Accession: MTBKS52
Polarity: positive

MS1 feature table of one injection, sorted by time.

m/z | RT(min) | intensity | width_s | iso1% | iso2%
130.052 | 1.53 | 6.6e1 | 17 | - | -
149.055 | 1.53 | 1.0e1 | 5 | - | -
136.071 | 1.55 | 9.4e0 | 6 | - | -
130.974 | 1.56 | 2.4e1 | 5 | - | -
114.974 | 1.56 | 1.0e1 | 8 | - | -
128.956 | 1.57 | 2.1e1 | 6 | - | -
113.963 | 1.58 | 1.9e1 | 7 | - | -
153.047 | 1.59 | 1.2e1 | 3 | - | -
170.081 | 1.60 | 2.0e1 | 4 | - | -
102.090 | 1.60 | 8.7e0 | 4 | - | -
381.077 | 1.61 | 5.6e1 | 4 | - | -
141.962 | 1.62 | 3.8e1 | 8 | - | -
148.062 | 1.62 | 2.1e1 | 7 | - | -
121.070 | 1.62 | 2.1e1 | 3 | - | -
143.959 | 1.62 | 1.3e1 | 3 | - | -
127.039 | 1.63 | 1.7e1 | 7 | - | -
110.017 | 1.63 | 5.1e0 | 6 | - | -
145.931 | 1.67 | 5.1e0 | 5 | - | -
175.032 | 1.67 | 4.9e0 | 3 | - | -
114.076 | 1.67 | 1.4e1 | 7 | - | -
524.196 | 1.69 | 2.2e1 | 4 | - | -
322.583 | 1.69 | 1.2e1 | 6 | - | -
111.020 | 1.71 | 1.6e1 | 4 | - | -
297.088 | 1.71 | 7.0e0 | 5 | - | -
136.080 | 1.72 | 2.0e1 | 3 | - | -
330.062 | 1.72 | 1.1e1 | 6 | - | -
133.064 | 1.72 | 8.7e0 | 4 | - | -
141.962 | 1.73 | 4.4e1 | 4 | - | -
145.048 | 1.76 | 9.5e0 | 2 | - | -
118.089 | 1.77 | 5.0e0 | 4 | - | -
130.970 | 1.78 | 3.0e1 | 14 | - | -
114.071 | 1.78 | 2.1e1 | 2 | - | -
127.039 | 1.78 | 9.1e0 | 4 | - | -
130.053 | 1.80 | 1.0e2 | 4 | - | -
697.092 | 1.80 | 2.9e1 | 3 | - | -
131.041 | 1.80 | 5.1e0 | 4 | - | -
816.283 | 1.82 | 4.6e1 | 3 | - | -
386.069 | 1.82 | 4.5e0 | 4 | - | -
169.018 | 1.83 | 2.7e1 | 4 | - | -
114.076 | 1.83 | 1.5e1 | 5 | - | -
163.106 | 1.83 | 1.2e1 | 5 | - | -
113.037 | 1.84 | 8.8e1 | 4 | - | -
229.161 | 1.84 | 1.0e2 | 5 | - | -
157.038 | 1.85 | 1.2e1 | 6 | - | -
183.090 | 1.86 | 1.0e2 | 5 | - | -
666.071 | 1.86 | 4.0e1 | 3 | - | -
113.969 | 1.86 | 3.1e1 | 5 | - | -
213.981 | 1.86 | 2.2e1 | 4 | - | -
230.167 | 1.86 | 1.3e1 | 4 | - | -
166.065 | 1.87 | 7.3e1 | 5 | - | -
119.053 | 1.87 | 5.7e1 | 4 | - | -
361.012 | 1.87 | 2.6e1 | 4 | - | -
145.009 | 1.87 | 8.1e0 | 7 | - | -
538.127 | 1.88 | 5.6e1 | 7 | - | -
137.084 | 1.88 | 3.5e1 | 6 | - | -
667.082 | 1.88 | 3.2e1 | 4 | - | -
201.993 | 1.88 | 7.1e0 | 4 | - | -
241.161 | 1.89 | 7.3e1 | 7 | - | -
118.087 | 1.89 | 1.2e1 | 6 | - | -
229.157 | 1.90 | 6.2e1 | 5 | - | -
245.055 | 1.90 | 1.8e1 | 3 | - | -
170.051 | 1.91 | 5.4e1 | 4 | - | -
349.071 | 1.95 | 5.6e1 | 3 | - | -
111.022 | 1.99 | 1.6e1 | 6 | - | -
104.101 | 1.99 | 6.7e0 | 5 | - | -
237.085 | 1.99 | 6.3e0 | 4 | - | -
149.955 | 1.99 | 5.1e0 | 3 | - | -
233.153 | 2.00 | 4.7e1 | 6 | - | -
128.956 | 2.00 | 3.0e1 | 9 | - | -
114.974 | 2.00 | 1.2e1 | 5 | - | -
133.108 | 2.02 | 8.8e1 | 3 | - | -
116.073 | 2.02 | 4.0e1 | 6 | - | -
193.123 | 2.02 | 1.9e1 | 3 | - | -
130.052 | 2.02 | 1.1e1 | 4 | - | -
545.215 | 2.02 | 8.1e0 | 3 | - | -
193.635 | 2.03 | 5.0e0 | 4 | - | -
241.163 | 2.07 | 5.1e1 | 5 | - | -
186.074 | 2.07 | 1.6e1 | 6 | - | -
113.969 | 2.09 | 3.5e1 | 10 | - | -
152.053 | 2.10 | 1.2e1 | 5 | - | -
365.068 | 2.10 | 4.6e0 | 4 | - | -
145.920 | 2.10 | 4.2e0 | 3 | - | -
184.068 | 2.11 | 4.4e1 | 2 | - | -
334.162 | 2.11 | 9.3e1 | 5 | - | -
395.203 | 2.11 | 6.1e0 | 8 | - | -
130.971 | 2.12 | 3.2e1 | 11 | - | -
149.032 | 2.12 | 7.1e0 | 5 | - | -
130.969 | 2.16 | 4.4e1 | 4 | - | -
102.096 | 2.16 | 4.3e0 | 7 | - | -
123.050 | 2.16 | 2.1e1 | 5 | - | -
154.992 | 2.16 | 9.1e0 | 5 | - | -
127.035 | 2.16 | 9.1e0 | 4 | - | -
128.951 | 2.17 | 4.2e1 | 6 | - | -
114.073 | 2.18 | 1.7e1 | 3 | - | -
100.507 | 2.18 | 6.1e0 | 6 | - | -
568.147 | 2.19 | 9.1e1 | 4 | - | -
350.141 | 2.19 | 5.1e0 | 4 | - | -
184.986 | 2.20 | 5.1e0 | 5 | - | -
113.966 | 2.21 | 4.1e1 | 8 | - | -
130.060 | 2.21 | 6.2e0 | 4 | - | -
158.969 | 2.22 | 6.8e1 | 12 | - | -
191.087 | 2.23 | 1.7e1 | 4 | - | -
279.090 | 2.24 | 1.3e1 | 3 | - | -
462.223 | 2.24 | 7.8e0 | 3 | - | -
296.129 | 2.26 | 3.2e1 | 4 | - | -
130.052 | 2.26 | 1.5e1 | 4 | - | -
478.114 | 2.26 | 5.0e0 | 5 | - | -
109.026 | 2.27 | 1.0e1 | 5 | - | -
193.931 | 2.27 | 6.1e0 | 6 | - | -
112.951 | 2.27 | 6.1e0 | 4 | - | -
102.103 | 2.27 | 5.1e0 | 3 | - | -
128.956 | 2.28 | 4.5e1 | 6 | - | -
130.975 | 2.28 | 3.4e1 | 5 | - | -
121.035 | 2.28 | 1.3e1 | 4 | - | -
202.966 | 2.28 | 8.1e0 | 4 | - | -
150.050 | 2.28 | 4.1e0 | 3 | - | -
158.964 | 2.29 | 6.9e1 | 5 | - | -
147.076 | 2.29 | 1.6e1 | 4 | - | -
117.931 | 2.29 | 7.1e0 | 3 | - | -
169.978 | 2.30 | 9.1e0 | 4 | - | -
534.129 | 2.30 | 7.1e0 | 3 | - | -
388.224 | 2.31 | 5.5e1 | 5 | - | -
141.965 | 2.31 | 4.1e1 | 17 | - | -
111.981 | 2.31 | 1.2e1 | 5 | - | -
159.960 | 2.31 | 7.1e0 | 6 | - | -
189.128 | 2.32 | 4.4e1 | 4 | - | -
143.959 | 2.32 | 7.1e0 | 6 | - | -
484.181 | 2.32 | 3.0e0 | 6 | - | -
117.947 | 2.33 | 5.1e0 | 4 | - | -
308.109 | 2.33 | 1.1e1 | 5 | - | -
149.955 | 2.33 | 7.1e0 | 4 | - | -
563.268 | 2.33 | 6.1e0 | 3 | - | -
145.050 | 2.33 | 5.1e0 | 3 | - | -
139.040 | 2.35 | 4.0e1 | 6 | - | -
179.047 | 2.35 | 3.0e1 | 4 | - | -
244.073 | 2.36 | 5.2e0 | 4 | - | -
111.026 | 2.37 | 2.3e1 | 5 | - | -
130.973 | 2.38 | 4.2e1 | 4 | - | -
149.051 | 2.38 | 7.1e0 | 8 | - | -
162.025 | 2.39 | 2.0e1 | 4 | - | -
163.114 | 2.39 | 6.1e0 | 3 | - | -
159.981 | 2.39 | 5.8e0 | 4 | - | -
131.962 | 2.39 | 3.0e0 | 3 | - | -
305.131 | 2.42 | 7.6e1 | 4 | - | -
112.956 | 2.43 | 8.1e0 | 5 | - | -
158.968 | 2.44 | 7.5e1 | 17 | - | -
114.073 | 2.44 | 1.0e1 | 2 | - | -
247.135 | 2.45 | 1.1e2 | 3 | - | -
217.050 | 2.45 | 7.1e0 | 4 | - | -
113.963 | 2.46 | 4.9e1 | 3 | - | -
147.062 | 2.46 | 7.8e0 | 4 | - | -
110.024 | 2.47 | 6.7e0 | 3 | - | -
100.503 | 2.47 | 6.0e0 | 7 | - | -
157.072 | 2.47 | 5.1e0 | 3 | - | -
104.105 | 2.49 | 5.4e0 | 4 | - | -
114.976 | 2.51 | 9.1e0 | 4 | - | -
331.197 | 2.54 | 2.0e1 | 4 | - | -
746.377 | 2.54 | 1.9e1 | 3 | - | -
114.077 | 2.55 | 1.2e1 | 6 | - | -
434.158 | 2.55 | 5.6e1 | 4 | - | -
137.064 | 2.56 | 6.9e1 | 4 | - | -
179.074 | 2.56 | 5.2e1 | 3 | - | -
344.092 | 2.58 | 5.5e1 | 4 | - | -
311.131 | 2.58 | 5.4e1 | 3 | - | -
149.049 | 2.58 | 1.4e1 | 3 | - | -
149.956 | 2.58 | 8.1e0 | 3 | - | -
100.508 | 2.58 | 6.1e0 | 4 | - | -
102.089 | 2.59 | 7.1e0 | 3 | - | -
110.025 | 2.59 | 6.5e0 | 6 | - | -
141.961 | 2.60 | 3.8e1 | 7 | - | -
157.039 | 2.60 | 4.1e0 | 5 | - | -
113.967 | 2.60 | 4.8e1 | 13 | - | -
215.150 | 2.60 | 1.8e1 | 5 | - | -
186.963 | 2.60 | 1.6e1 | 4 | - | -
143.122 | 2.60 | 1.2e1 | 5 | - | -
368.105 | 2.61 | 1.1e2 | 4 | - | -
145.947 | 2.61 | 1.1e1 | 8 | - | -
376.202 | 2.61 | 4.1e0 | 4 | - | -
169.056 | 2.62 | 4.1e1 | 3 | - | -
130.969 | 2.63 | 3.2e1 | 3 | - | -
157.125 | 2.63 | 1.6e1 | 5 | - | -
147.085 | 2.63 | 4.2e0 | 2 | - | -
370.007 | 2.65 | 8.8e1 | 3 | - | -
382.176 | 2.66 | 3.8e1 | 4 | - | -
195.131 | 2.66 | 3.5e1 | 4 | - | -
165.060 | 2.66 | 4.5e1 | 4 | - | -
128.955 | 2.66 | 4.3e1 | 6 | - | -
433.207 | 2.66 | 2.6e1 | 4 | - | -
186.968 | 2.66 | 2.0e1 | 8 | - | -
100.515 | 2.67 | 6.5e0 | 3 | - | -
142.959 | 2.69 | 5.8e0 | 4 | - | -
308.103 | 2.70 | 7.4e1 | 6 | - | -
184.103 | 2.70 | 4.2e1 | 3 | - | -
376.186 | 2.70 | 1.8e1 | 4 | - | -
202.114 | 2.71 | 1.1e2 | 5 | - | -
404.155 | 2.71 | 1.0e2 | 7 | - | -
422.159 | 2.71 | 3.8e1 | 2 | - | -
319.035 | 2.71 | 2.4e1 | 3 | - | -
113.970 | 2.71 | 4.8e1 | 4 | - | -
130.972 | 2.71 | 4.4e1 | 4 | - | -
522.200 | 2.71 | 9.1e0 | 4 | - | -
519.263 | 2.72 | 6.1e0 | 3 | - | -
171.995 | 2.72 | 4.1e0 | 3 | - | -
179.066 | 2.74 | 9.8e0 | 4 | - | -
102.099 | 2.74 | 7.1e0 | 4 | - | -
128.958 | 2.76 | 4.6e1 | 7 | - | -
158.087 | 2.76 | 2.4e1 | 3 | - | -
470.013 | 2.76 | 7.1e0 | 4 | - | -
159.033 | 2.77 | 5.4e1 | 3 | - | -
157.133 | 2.77 | 2.0e1 | 2 | - | -
169.985 | 2.77 | 8.1e0 | 3 | - | -
379.961 | 2.78 | 3.0e0 | 3 | - | -
220.059 | 2.80 | 1.5e1 | 3 | - | -
223.109 | 2.80 | 8.1e0 | 4 | - | -
130.970 | 2.81 | 4.7e1 | 9 | - | -
157.026 | 2.82 | 5.1e0 | 5 | - | -
259.050 | 2.83 | 9.2e1 | 3 | - | -
132.109 | 2.83 | 3.8e1 | 4 | - | -
177.063 | 2.83 | 1.4e1 | 3 | - | -
433.251 | 2.83 | 5.1e0 | 4 | - | -
231.970 | 2.84 | 1.6e1 | 6 | - | -
539.289 | 2.84 | 3.0e0 | 3 | - | -
110.018 | 2.87 | 8.1e0 | 8 | - | -
169.974 | 2.88 | 1.1e1 | 7 | - | -
158.005 | 2.88 | 8.8e0 | 4 | - | -
127.043 | 2.88 | 5.3e0 | 3 | - | -
130.049 | 2.88 | 5.1e0 | 5 | - | -
393.212 | 2.88 | 3.0e0 | 3 | - | -
159.985 | 2.89 | 5.1e0 | 4 | - | -
113.967 | 2.91 | 5.2e1 | 28 | - | -
247.139 | 2.91 | 3.3e1 | 2 | - | -
145.933 | 2.91 | 1.5e1 | 2 | - | -
139.974 | 2.91 | 6.1e0 | 4 | - | -
342.206 | 2.92 | 4.2e1 | 4 | - | -
182.968 | 2.92 | 9.1e0 | 4 | - | -
165.048 | 2.92 | 6.6e0 | 2 | - | -
350.075 | 2.93 | 4.0e1 | 4 | - | -
185.179 | 2.94 | 1.0e1 | 4 | - | -
140.967 | 2.94 | 5.1e0 | 5 | - | -
128.955 | 2.95 | 5.1e1 | 12 | - | -
114.073 | 2.97 | 1.6e1 | 8 | - | -
161.064 | 2.97 | 7.9e0 | 3 | - | -
149.036 | 2.97 | 5.1e0 | 3 | - | -
261.985 | 2.99 | 4.1e0 | 5 | - | -
822.227 | 2.99 | 3.0e0 | 5 | - | -
117.936 | 2.99 | 6.1e0 | 4 | - | -
186.963 | 3.01 | 2.9e1 | 8 | - | -
129.041 | 3.04 | 9.1e0 | 5 | - | -
132.111 | 3.04 | 6.2e0 | 5 | - | -
473.232 | 3.05 | 6.2e0 | 5 | - | -
886.195 | 3.06 | 1.6e1 | 5 | - | -
193.927 | 3.06 | 6.1e0 | 5 | - | -
206.045 | 3.07 | 3.3e1 | 2 | - | -
474.195 | 3.07 | 1.4e1 | 4 | - | -
321.154 | 3.08 | 1.1e1 | 4 | - | -
641.163 | 3.08 | 3.0e0 | 3 | - | -
229.160 | 3.09 | 9.1e1 | 9 | - | -
169.973 | 3.09 | 1.2e1 | 3 | - | -
213.165 | 3.10 | 8.1e0 | 2 | - | -
115.089 | 3.10 | 6.1e0 | 3 | - | -
605.323 | 3.10 | 5.1e0 | 4 | - | -
103.042 | 3.10 | 9.1e0 | 4 | - | -
114.991 | 3.10 | 7.4e0 | 5 | - | -
332.201 | 3.11 | 2.5e1 | 3 | - | -
348.168 | 3.11 | 1.7e1 | 5 | - | -
158.967 | 3.13 | 8.8e1 | 36 | - | -
130.970 | 3.14 | 5.5e1 | 37 | - | -
371.233 | 3.14 | 5.1e0 | 5 | - | -
139.041 | 3.15 | 9.1e0 | 6 | - | -
128.957 | 3.16 | 4.3e1 | 4 | - | -
110.023 | 3.16 | 9.1e0 | 7 | - | -
166.078 | 3.16 | 5.1e0 | 4 | - | -
175.084 | 3.17 | 6.1e0 | 3 | - | -
146.063 | 3.18 | 8.0e1 | 2 | - | -
130.975 | 3.18 | 4.0e1 | 5 | - | -
141.966 | 3.18 | 3.2e1 | 4 | - | -
112.954 | 3.19 | 6.1e0 | 4 | - | -
438.177 | 3.20 | 1.6e1 | 5 | - | -
423.232 | 3.20 | 4.1e0 | 5 | - | -
113.065 | 3.22 | 2.7e1 | 2 | - | -
351.109 | 3.26 | 1.4e1 | 3 | - | -
313.085 | 3.26 | 1.1e1 | 5 | - | -
111.979 | 3.26 | 9.2e0 | 4 | - | -
141.965 | 3.28 | 4.3e1 | 4 | - | -
110.023 | 3.28 | 9.1e0 | 4 | - | -
113.965 | 3.29 | 4.6e1 | 6 | - | -
375.212 | 3.29 | 8.3e0 | 5 | - | -
419.104 | 3.31 | 2.2e1 | 3 | - | -
115.966 | 3.31 | 1.4e1 | 4 | - | -
139.031 | 3.31 | 1.0e1 | 5 | - | -
443.071 | 3.32 | 4.1e0 | 4 | - | -
159.968 | 3.33 | 5.6e0 | 4 | - | -
758.224 | 3.34 | 6.1e1 | 3 | - | -
169.987 | 3.35 | 1.4e1 | 5 | - | -
209.162 | 3.36 | 4.0e1 | 3 | - | -
490.222 | 3.37 | 6.1e0 | 4 | - | -
190.055 | 3.38 | 4.8e1 | 3 | - | -
433.235 | 3.38 | 1.9e1 | 4 | - | -
100.517 | 3.38 | 7.1e0 | 6 | - | -
186.976 | 3.40 | 3.0e1 | 6 | - | -
260.131 | 3.42 | 1.2e1 | 7 | - | -
259.117 | 3.43 | 7.9e1 | 10 | - | -
113.966 | 3.43 | 6.0e1 | 13 | - | -
111.990 | 3.43 | 1.1e1 | 3 | - | -
286.162 | 3.43 | 1.0e1 | 4 | - | -
159.966 | 3.46 | 1.0e1 | 4 | - | -
115.972 | 3.47 | 1.5e1 | 6 | - | -
693.084 | 3.48 | 6.2e1 | 3 | - | -
114.969 | 3.48 | 1.0e1 | 4 | - | -
111.980 | 3.50 | 1.5e1 | 8 | - | -
158.968 | 3.52 | 9.0e1 | 15 | - | -
155.005 | 3.53 | 9.1e0 | 3 | - | -
117.094 | 3.54 | 5.5e1 | 4 | - | -
177.057 | 3.55 | 1.3e1 | 3 | - | -
139.982 | 3.56 | 1.0e1 | 5 | - | -
147.057 | 3.57 | 1.9e1 | 2 | - | -
457.113 | 3.58 | 7.4e1 | 4 | - | -
437.181 | 3.59 | 4.6e1 | 4 | - | -
461.111 | 3.59 | 2.4e1 | 4 | - | -
116.074 | 3.59 | 1.0e1 | 8 | - | -
725.044 | 3.59 | 8.7e0 | 5 | - | -
130.162 | 3.61 | 3.9e1 | 3 | - | -
579.132 | 3.62 | 1.0e2 | 5 | - | -
439.184 | 3.62 | 4.1e1 | 6 | - | -
693.089 | 3.64 | 7.0e1 | 4 | - | -
501.114 | 3.64 | 2.4e1 | 5 | - | -
113.961 | 3.65 | 4.2e1 | 4 | - | -
467.129 | 3.66 | 1.1e2 | 4 | - | -
450.118 | 3.66 | 2.8e1 | 4 | - | -
111.019 | 3.68 | 3.0e1 | 9 | - | -
128.956 | 3.70 | 4.9e1 | 14 | - | -
401.166 | 3.70 | 1.0e2 | 3 | - | -
616.258 | 3.70 | 3.7e1 | 3 | - | -
630.261 | 3.70 | 1.0e1 | 3 | - | -
130.968 | 3.71 | 5.6e1 | 4 | - | -
668.783 | 3.72 | 4.5e0 | 4 | - | -
727.217 | 3.73 | 2.7e1 | 6 | - | -
460.236 | 3.73 | 1.0e1 | 5 | - | -
102.092 | 3.73 | 6.1e0 | 4 | - | -
128.960 | 3.74 | 4.7e1 | 3 | - | -
158.967 | 3.75 | 8.9e1 | 20 | - | -
141.963 | 3.75 | 4.4e1 | 17 | - | -
407.170 | 3.76 | 6.2e1 | 5 | - | -
265.166 | 3.77 | 1.1e2 | 3 | - | -
479.186 | 3.77 | 1.7e1 | 4 | - | -
112.021 | 3.77 | 1.3e1 | 5 | - | -
307.086 | 3.77 | 8.1e0 | 3 | - | -
565.162 | 3.79 | 2.8e1 | 3 | - | -
182.974 | 3.79 | 7.1e0 | 4 | - | -
603.134 | 3.80 | 9.0e1 | 4 | - | -
1215.237 | 3.80 | 7.3e1 | 6 | 62 | -
564.151 | 3.80 | 5.8e1 | 3 | - | -
1247.198 | 3.80 | 7.7e0 | 3 | - | -
680.078 | 3.81 | 5.8e1 | 3 | - | -
609.111 | 3.81 | 2.1e1 | 4 | - | -
364.194 | 3.81 | 6.1e0 | 6 | - | -
141.967 | 3.81 | 4.6e1 | 6 | - | -
130.967 | 3.83 | 3.9e1 | 7 | - | -
728.213 | 3.83 | 3.6e1 | 4 | - | -
431.278 | 3.83 | 3.1e1 | 5 | - | -
114.075 | 3.83 | 1.3e1 | 5 | - | -
111.986 | 3.85 | 1.0e1 | 4 | - | -
604.139 | 3.86 | 3.7e1 | 6 | - | -
629.149 | 3.86 | 2.0e1 | 5 | - | -
1741.347 | 3.86 | 3.7e1 | 6 | - | -
587.150 | 3.88 | 1.1e2 | 3 | - | -
1183.251 | 3.88 | 6.1e1 | 4 | - | -
207.151 | 3.88 | 4.6e1 | 4 | - | -
625.163 | 3.91 | 5.6e1 | 5 | - | -
723.094 | 3.92 | 7.1e1 | 3 | - | -
666.104 | 3.92 | 6.0e1 | 3 | - | -
675.123 | 3.92 | 1.2e1 | 5 | - | -
640.283 | 3.97 | 5.9e1 | 4 | - | -
186.970 | 3.97 | 3.2e1 | 6 | - | -
111.018 | 3.98 | 3.0e1 | 7 | - | -
582.155 | 3.99 | 5.8e1 | 4 | - | -
113.969 | 3.99 | 4.5e1 | 9 | - | -
128.956 | 3.99 | 4.4e1 | 11 | - | -
360.231 | 4.00 | 1.3e1 | 4 | - | -
110.020 | 4.00 | 9.1e0 | 10 | - | -
149.039 | 4.00 | 8.1e0 | 5 | - | -
147.065 | 4.01 | 1.0e1 | 5 | - | -
207.143 | 4.02 | 7.6e1 | 3 | - | -
191.147 | 4.02 | 5.1e1 | 3 | - | -
661.298 | 4.02 | 2.8e1 | 3 | - | -
130.972 | 4.03 | 5.2e1 | 11 | - | -
357.115 | 4.03 | 5.0e1 | 3 | - | -
115.974 | 4.04 | 9.1e0 | 4 | - | -
433.116 | 4.05 | 8.0e1 | 5 | - | -
595.180 | 4.07 | 9.4e1 | 6 | - | -
141.966 | 4.10 | 2.9e1 | 3 | - | -
151.041 | 4.11 | 5.0e1 | 4 | - | -
613.160 | 4.11 | 2.4e1 | 5 | - | -
544.068 | 4.12 | 9.9e0 | 4 | - | -
603.119 | 4.14 | 6.0e1 | 3 | - | -
625.195 | 4.16 | 1.6e1 | 5 | - | -
159.109 | 4.19 | 1.0e2 | 4 | - | -
757.245 | 4.20 | 9.1e1 | 5 | - | -
128.952 | 4.20 | 3.9e1 | 9 | - | -
111.990 | 4.21 | 1.2e1 | 8 | - | -
